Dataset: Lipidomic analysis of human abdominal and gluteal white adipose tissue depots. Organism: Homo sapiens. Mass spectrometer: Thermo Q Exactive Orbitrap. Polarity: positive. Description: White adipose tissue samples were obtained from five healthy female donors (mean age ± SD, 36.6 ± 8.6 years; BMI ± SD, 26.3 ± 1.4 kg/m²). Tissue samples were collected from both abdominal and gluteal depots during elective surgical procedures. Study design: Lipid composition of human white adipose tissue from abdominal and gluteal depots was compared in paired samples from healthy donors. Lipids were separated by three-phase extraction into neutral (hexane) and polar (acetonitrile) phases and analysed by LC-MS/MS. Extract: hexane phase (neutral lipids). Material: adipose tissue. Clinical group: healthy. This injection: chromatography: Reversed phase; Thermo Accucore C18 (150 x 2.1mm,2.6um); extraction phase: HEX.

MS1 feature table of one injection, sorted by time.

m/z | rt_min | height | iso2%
476.849 | 33.03 | 8.0e4 | -
608.221 | 33.03 | 7.7e4 | -
600.884 | 33.03 | 7.2e4 | -
615.894 | 33.03 | 6.5e4 | -
544.837 | 33.03 | 5.9e4 | -
578.871 | 33.03 | 5.6e4 | -
615.392 | 33.03 | 4.9e4 | -
659.752 | 33.03 | 4.9e4 | -
645.244 | 33.03 | 4.8e4 | -
700.244 | 33.03 | 4.4e4 | -
540.735 | 33.03 | 4.4e4 | -
550.793 | 33.03 | 3.8e4 | -
346.841 | 33.08 | 1.0e5 | -
420.785 | 33.08 | 8.7e4 | -
470.892 | 33.08 | 7.4e4 | -
586.376 | 33.08 | 6.9e4 | -
398.803 | 33.08 | 6.4e4 | -
726.459 | 33.08 | 6.1e4 | -
482.805 | 33.08 | 4.8e4 | -
566.770 | 33.08 | 4.8e4 | -
414.818 | 33.08 | 4.2e4 | -
761.480 | 33.08 | 4.2e4 | -
674.430 | 33.08 | 3.7e4 | -
384.797 | 33.08 | 3.2e4 | -
408.861 | 33.12 | 7.9e4 | -
498.782 | 33.12 | 6.5e4 | -
338.912 | 33.12 | 5.2e4 | -
606.806 | 33.12 | 4.1e4 | -
666.923 | 33.12 | 4.0e4 | -
667.090 | 33.12 | 3.9e4 | -
402.904 | 33.17 | 1.1e5 | -
622.897 | 33.17 | 7.8e4 | -
761.680 | 33.17 | 5.2e4 | -
628.801 | 33.17 | 4.3e4 | -
310.853 | 33.17 | 4.3e4 | -
400.930 | 33.17 | 4.2e4 | -
691.439 | 33.17 | 3.6e4 | -
376.821 | 33.17 | 3.5e4 | -
417.848 | 33.17 | 3.5e4 | -
341.863 | 33.17 | 3.4e4 | -
430.794 | 33.21 | 1.2e5 | -
630.402 | 33.21 | 7.6e4 | -
593.379 | 33.21 | 6.5e4 | -
403.833 | 33.21 | 5.7e4 | -
726.259 | 33.21 | 5.1e4 | -
637.405 | 33.21 | 5.1e4 | -
532.863 | 33.21 | 4.9e4 | -
793.677 | 33.21 | 3.2e4 | -
623.064 | 33.26 | 6.7e4 | -
743.869 | 33.26 | 4.8e4 | -
752.875 | 33.26 | 4.3e4 | -
630.735 | 33.26 | 4.1e4 | -
381.900 | 33.26 | 3.9e4 | -
279.033 | 33.26 | 3.6e4 | -
373.901 | 33.26 | 2.8e4 | -
326.986 | 33.31 | 5.4e4 | -
744.270 | 33.31 | 4.4e4 | -
357.956 | 33.31 | 4.1e4 | -
266.928 | 33.31 | 3.9e4 | -
659.585 | 33.31 | 3.4e4 | -
300.025 | 33.35 | 5.9e4 | -
307.955 | 33.35 | 5.7e4 | -
313.911 | 33.35 | 4.8e4 | -
371.317 | 33.35 | 3.4e4 | -
916.798 | 33.35 | 3.2e4 | -
304.155 | 33.35 | 3.2e4 | -
302.197 | 33.35 | 2.8e4 | -
334.916 | 33.40 | 1.2e5 | -
292.943 | 33.40 | 5.6e4 | -
284.939 | 33.40 | 3.7e4 | -
280.994 | 33.40 | 3.5e4 | -
284.223 | 33.40 | 3.0e4 | -
456.945 | 33.44 | 4.3e4 | -
459.848 | 33.44 | 3.9e4 | -
315.909 | 33.44 | 3.4e4 | -
464.875 | 33.49 | 7.9e4 | -
652.582 | 33.49 | 4.6e4 | -
717.653 | 33.49 | 3.5e4 | -
690.772 | 33.49 | 3.4e4 | -
637.570 | 33.53 | 6.8e4 | -
542.824 | 33.53 | 4.4e4 | -
527.835 | 33.53 | 3.4e4 | -
410.951 | 33.53 | 3.3e4 | -
585.531 | 33.53 | 2.9e4 | -
297.170 | 33.58 | 3.4e4 | -
325.918 | 33.58 | 2.7e4 | -
367.965 | 33.62 | 6.0e4 | -
376.872 | 33.62 | 4.3e4 | -
436.930 | 33.62 | 3.8e4 | -
546.866 | 33.62 | 3.8e4 | -
445.961 | 33.62 | 3.7e4 | -
310.224 | 33.62 | 3.6e4 | -
697.583 | 33.62 | 3.1e4 | -
508.370 | 33.62 | 2.8e4 | -
616.768 | 33.67 | 3.8e4 | -
370.916 | 33.67 | 3.8e4 | -
737.615 | 33.67 | 3.3e4 | -
339.254 | 33.67 | 3.3e4 | -
599.382 | 33.67 | 3.2e4 | -
460.329 | 33.67 | 3.1e4 | -
433.899 | 33.72 | 3.1e4 | -
681.487 | 33.72 | 3.0e4 | -
678.798 | 33.76 | 4.6e4 | -
741.645 | 33.76 | 4.0e4 | -
347.900 | 33.76 | 3.8e4 | -
531.410 | 33.76 | 3.7e4 | -
793.677 | 33.76 | 3.1e4 | -
890.820 | 33.76 | 3.1e4 | -
486.809 | 33.80 | 4.2e4 | -
652.247 | 33.80 | 3.9e4 | -
292.987 | 33.80 | 3.5e4 | -
348.933 | 33.85 | 5.4e4 | -
274.976 | 33.85 | 5.2e4 | -
549.382 | 33.85 | 3.3e4 | -
337.236 | 33.90 | 3.6e4 | -
330.228 | 33.90 | 3.3e4 | -
863.756 | 33.90 | 2.6e4 | -
313.962 | 33.99 | 3.7e4 | -
622.896 | 34.03 | 5.5e4 | -
776.642 | 34.03 | 3.2e4 | -
272.877 | 34.03 | 3.1e4 | -
614.505 | 34.03 | 2.7e4 | -
727.629 | 34.08 | 3.3e4 | -
351.897 | 34.08 | 3.1e4 | -
726.590 | 34.12 | 3.5e4 | -
479.263 | 34.12 | 2.8e4 | -
360.239 | 34.17 | 3.1e4 | -
316.249 | 34.21 | 2.7e4 | -
531.410 | 34.26 | 3.6e4 | -
385.296 | 34.26 | 3.5e4 | -
697.583 | 34.26 | 3.2e4 | -
470.823 | 34.30 | 3.4e4 | -
342.374 | 34.30 | 3.2e4 | -
313.202 | 34.34 | 3.4e4 | -
314.234 | 34.34 | 3.1e4 | -
433.898 | 34.34 | 3.0e4 | -
408.286 | 34.39 | 3.3e4 | -
374.255 | 34.43 | 3.8e4 | -
637.907 | 34.48 | 4.3e4 | -
358.296 | 34.48 | 3.5e4 | -
284.223 | 34.48 | 2.8e4 | -
285.170 | 34.57 | 3.2e4 | -
493.830 | 34.57 | 3.1e4 | -
288.290 | 34.74 | 2.7e4 | -
448.365 | 34.79 | 3.1e4 | -
498.843 | 34.79 | 2.7e4 | -
